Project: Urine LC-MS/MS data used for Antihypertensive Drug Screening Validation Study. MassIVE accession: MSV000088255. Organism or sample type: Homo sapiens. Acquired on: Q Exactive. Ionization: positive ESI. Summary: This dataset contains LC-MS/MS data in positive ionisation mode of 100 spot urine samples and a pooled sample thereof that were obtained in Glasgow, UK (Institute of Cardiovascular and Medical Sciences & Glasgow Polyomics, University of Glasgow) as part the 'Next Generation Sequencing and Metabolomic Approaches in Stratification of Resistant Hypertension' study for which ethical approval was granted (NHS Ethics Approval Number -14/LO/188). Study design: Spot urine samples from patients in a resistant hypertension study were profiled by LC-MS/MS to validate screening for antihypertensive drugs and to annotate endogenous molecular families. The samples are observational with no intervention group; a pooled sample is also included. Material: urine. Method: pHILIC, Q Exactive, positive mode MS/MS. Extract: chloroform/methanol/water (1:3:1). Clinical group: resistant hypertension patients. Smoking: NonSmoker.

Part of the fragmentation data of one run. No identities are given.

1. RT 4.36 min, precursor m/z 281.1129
(170.044 999) (84.044 664) (107.049 586) (53.039 383) (68.050 358) (79.054 259) (114.055 144) (152.071 111) (142.050 101) (130.050 88)

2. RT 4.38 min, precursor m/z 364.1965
(135.117 999) (107.086 856) (153.128 774) (93.070 658) (91.054 306) (141.018 300) (251.138 280) (95.085 279) (85.029 210) (79.054 183)

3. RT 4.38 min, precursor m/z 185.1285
(126.092 999) (98.060 592) (185.129 213) (125.108 181) (70.065 145) (143.119 90) (100.076 57) (69.033 53)

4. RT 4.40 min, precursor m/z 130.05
(84.045 999) (56.050 122) (130.050 70) (65.965 24) (66.088 23)

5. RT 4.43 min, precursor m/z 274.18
(85.029 999) (215.128 140) (81.070 129) (95.086 125) (137.132 104) (67.054 94) (60.081 65) (161.133 63) (55.055 54) (179.143 50)

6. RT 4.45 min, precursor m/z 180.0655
(105.033 999) (53.039 214) (56.965 101) (95.049 58) (77.038 28) (51.023 27) (81.034 22)

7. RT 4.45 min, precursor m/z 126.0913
(126.092 999) (98.060 636) (70.065 194) (69.033 60) (61.086 21)

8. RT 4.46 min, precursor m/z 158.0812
(83.049 999) (55.054 718) (102.091 161) (59.050 134) (140.107 123) (72.081 91) (57.070 79) (86.060 58) (98.060 50) (70.065 41)

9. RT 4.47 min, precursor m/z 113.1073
(70.065 999) (96.081 572) (113.107 286) (95.060 157) (58.065 95) (81.057 50) (72.080 48) (56.050 29) (53.039 28) (68.050 26)

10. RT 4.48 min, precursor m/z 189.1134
(107.060 999) (189.113 837) (66.034 474) (148.087 444) (143.125 71) (101.060 39)

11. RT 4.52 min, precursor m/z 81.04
(54.034 999) (53.998 429) (79.054 26) (75.107 21)

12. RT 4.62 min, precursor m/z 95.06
(53.998 999) (54.034 681) (95.061 140)

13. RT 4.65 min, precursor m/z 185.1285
(126.092 999) (98.060 624) (185.129 215) (125.108 180) (70.065 164) (143.118 97) (69.034 67) (100.075 58)

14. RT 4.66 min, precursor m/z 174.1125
(128.107 999) (100.075 462) (86.097 226) (156.102 207) (64.927 162) (110.097 156) (109.948 138) (108.080 78) (86.060 69) (70.065 64)

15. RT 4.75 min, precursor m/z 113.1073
(70.065 999) (96.081 583) (113.108 296) (58.065 125) (95.060 74) (81.057 68) (79.054 60) (72.081 53) (94.066 31) (55.055 31)

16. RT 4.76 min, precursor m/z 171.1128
(125.108 999) (171.113 817) (72.045 147) (108.081 112) (84.045 100) (57.057 82) (84.080 79) (89.071 70) (55.054 69) (126.092 57)

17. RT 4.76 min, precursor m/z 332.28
(85.028 999) (255.159 133) (60.081 112) (84.044 96) (84.081 84) (189.113 82) (55.055 77) (273.134 71) (67.054 39) (57.034 35)

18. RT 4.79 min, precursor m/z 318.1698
(318.168 999) (85.029 255) (301.167 91) (84.045 87) (199.075 75) (241.143 72) (255.135 65) (81.070 64) (109.064 58) (277.081 53)

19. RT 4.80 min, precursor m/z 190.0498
(162.055 999) (190.051 454) (116.050 284) (89.039 209) (134.059 37)

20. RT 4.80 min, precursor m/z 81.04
(54.034 999) (53.998 343) (74.084 24) (64.005 21)

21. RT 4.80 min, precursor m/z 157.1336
(113.107 999) (70.065 461) (96.081 214) (72.080 100) (114.091 91) (157.134 90) (142.026 77) (58.065 60) (88.076 49) (111.055 45)

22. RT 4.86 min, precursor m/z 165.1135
(107.060 999) (148.087 674) (124.087 597) (66.034 356) (165.113 319) (83.061 86) (101.079 29) (137.079 22) (101.025 22)

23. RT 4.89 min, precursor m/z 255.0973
(84.044 999) (130.050 902) (81.034 475) (150.091 464) (84.081 431) (109.029 378) (213.125 271) (56.050 136) (126.056 123) (53.039 86)

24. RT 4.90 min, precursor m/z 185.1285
(126.092 999) (98.060 578) (185.129 190) (125.108 187) (70.065 136) (143.119 92) (69.034 49) (100.076 47)

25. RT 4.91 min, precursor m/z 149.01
(125.998 999) (62.929 447) (121.967 92) (73.064 50) (59.049 46)

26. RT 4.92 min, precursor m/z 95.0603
(53.998 999) (54.034 599) (95.060 178) (67.029 26) (68.050 23)

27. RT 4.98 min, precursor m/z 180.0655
(105.034 999) (53.039 216) (56.965 161) (95.049 59) (81.034 32) (77.038 31) (51.023 30) (116.001 24)

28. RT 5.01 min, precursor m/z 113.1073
(70.065 999) (96.081 525) (113.107 311) (58.066 105) (95.060 78) (72.081 63) (81.057 54) (53.039 48) (56.050 27)

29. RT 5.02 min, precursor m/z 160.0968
(100.075 999) (86.060 400) (72.081 262) (56.050 89) (55.055 83) (118.086 44) (57.070 42) (142.087 41) (87.044 24) (73.084 22)

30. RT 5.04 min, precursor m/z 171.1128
(125.108 999) (171.114 886) (72.045 140) (57.058 125) (108.081 107) (84.080 77) (126.092 70) (89.071 58) (154.087 50) (55.054 47)

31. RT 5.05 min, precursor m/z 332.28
(85.029 999) (189.113 185) (55.055 130) (60.081 115) (227.126 94) (273.134 86) (255.162 61) (97.101 52) (125.096 52) (83.086 47)

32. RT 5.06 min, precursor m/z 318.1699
(318.168 999) (85.029 133) (199.075 131) (84.081 83) (301.167 82) (171.080 80) (255.135 41) (185.060 34) (164.108 32) (141.070 32)

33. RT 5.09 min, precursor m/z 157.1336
(113.107 999) (70.065 396) (96.081 233) (114.091 91) (157.133 78) (72.081 76) (58.065 50) (88.075 48) (97.076 20)

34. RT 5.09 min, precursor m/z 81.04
(54.034 999) (53.998 349)

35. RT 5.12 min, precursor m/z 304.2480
(111.116 999) (69.070 734) (85.029 352) (55.055 172) (199.169 114) (130.065 71) (53.003 64) (71.049 32) (83.086 32) (60.081 31)

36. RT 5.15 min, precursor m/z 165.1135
(107.060 999) (148.087 602) (124.087 578) (66.034 329) (165.113 305) (83.060 76) (140.059 21)

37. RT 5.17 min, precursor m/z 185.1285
(126.092 999) (98.060 540) (185.129 206) (125.108 181) (70.065 137) (143.119 99) (100.075 70) (69.034 66)

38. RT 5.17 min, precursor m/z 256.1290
(84.081 999) (151.087 638) (168.113 376) (210.123 272) (56.050 108) (214.119 95) (238.120 70) (125.071 45) (256.131 33) (97.039 30)

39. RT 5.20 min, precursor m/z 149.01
(125.998 999) (62.929 451) (121.965 46) (59.049 45) (73.065 45)

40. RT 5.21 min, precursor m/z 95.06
(53.998 999) (54.034 696) (95.060 146) (67.029 30)

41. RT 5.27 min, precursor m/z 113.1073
(70.065 999) (96.081 446) (113.107 280) (58.066 101) (95.060 92) (72.080 58) (81.057 33) (53.039 27) (68.050 27) (79.054 22)

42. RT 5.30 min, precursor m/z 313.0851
(140.016 999) (208.041 712) (166.032 581) (96.044 351) (149.006 213) (121.010 167) (271.074 165) (182.027 132) (133.052 110) (225.070 92)

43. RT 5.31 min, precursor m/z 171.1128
(125.108 999) (171.113 727) (72.045 106) (84.080 101) (108.081 95) (57.058 86) (55.054 54) (89.071 46) (154.087 44) (126.092 39)

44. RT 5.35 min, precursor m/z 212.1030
(124.087 999) (166.097 234) (109.076 224) (83.061 211) (170.093 193) (152.071 140) (58.066 121) (123.010 88) (96.068 85) (72.081 76)

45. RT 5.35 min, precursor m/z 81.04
(54.034 999) (53.998 362)

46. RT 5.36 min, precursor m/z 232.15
(85.029 999) (232.153 364) (173.081 172) (60.081 48) (203.967 29)

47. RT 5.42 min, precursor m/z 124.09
(124.087 999) (82.945 188) (96.044 125) (83.061 62) (96.066 49)

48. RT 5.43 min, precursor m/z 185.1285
(126.092 999) (98.060 540) (185.129 200) (125.108 199) (70.065 148) (143.119 117) (69.034 61) (100.076 55) (141.139 25) (97.076 22)

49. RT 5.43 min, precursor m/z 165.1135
(107.060 999) (148.087 619) (124.087 514) (66.034 385) (165.113 294) (83.060 58)

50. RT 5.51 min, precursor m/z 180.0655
(105.033 999) (152.071 242) (53.039 200) (56.965 179) (95.050 63) (116.002 37) (51.023 28) (81.034 23) (97.991 23) (121.967 22)

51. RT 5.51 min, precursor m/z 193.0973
(152.071 999) (110.060 731) (65.039 212) (111.044 142) (92.050 72) (59.049 60) (93.033 28) (82.065 23)

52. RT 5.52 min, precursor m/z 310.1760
(130.050 999) (84.044 736) (91.054 506) (85.028 342) (136.075 148) (129.065 126) (265.116 126) (147.076 116) (248.093 90) (93.070 76)

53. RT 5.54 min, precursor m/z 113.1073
(70.065 999) (96.081 573) (113.107 327) (58.066 94) (95.060 74) (56.050 33) (72.081 31) (81.057 30) (53.039 25) (79.054 21)

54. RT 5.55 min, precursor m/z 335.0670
(335.069 999) (206.024 240) (247.053 130) (152.032 101) (265.814 73) (167.796 68) (137.874 65) (148.928 52) (53.074 50) (105.058 47)

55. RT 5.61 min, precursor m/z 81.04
(54.034 999) (53.998 361) (68.903 22)

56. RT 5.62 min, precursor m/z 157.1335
(113.107 999) (70.065 468) (96.081 205) (114.091 99) (72.081 99) (157.134 78) (58.065 70) (88.076 59) (125.071 42) (97.076 40)

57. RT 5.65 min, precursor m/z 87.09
(70.065 999) (87.092 280) (53.039 123) (78.074 107) (58.988 102)

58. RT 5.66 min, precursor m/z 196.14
(100.075 999) (169.133 885) (98.984 144) (121.028 50) (84.081 49) (163.064 45) (155.082 40) (160.170 40) (87.063 37) (86.060 34)

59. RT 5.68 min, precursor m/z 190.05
(162.055 999) (190.051 460) (116.050 226) (89.039 170) (84.081 30) (134.060 28)

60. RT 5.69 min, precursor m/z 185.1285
(126.092 999) (98.060 605) (185.129 230) (125.108 191) (70.065 174) (143.119 93) (69.034 62) (100.075 61) (72.081 35) (97.077 34)
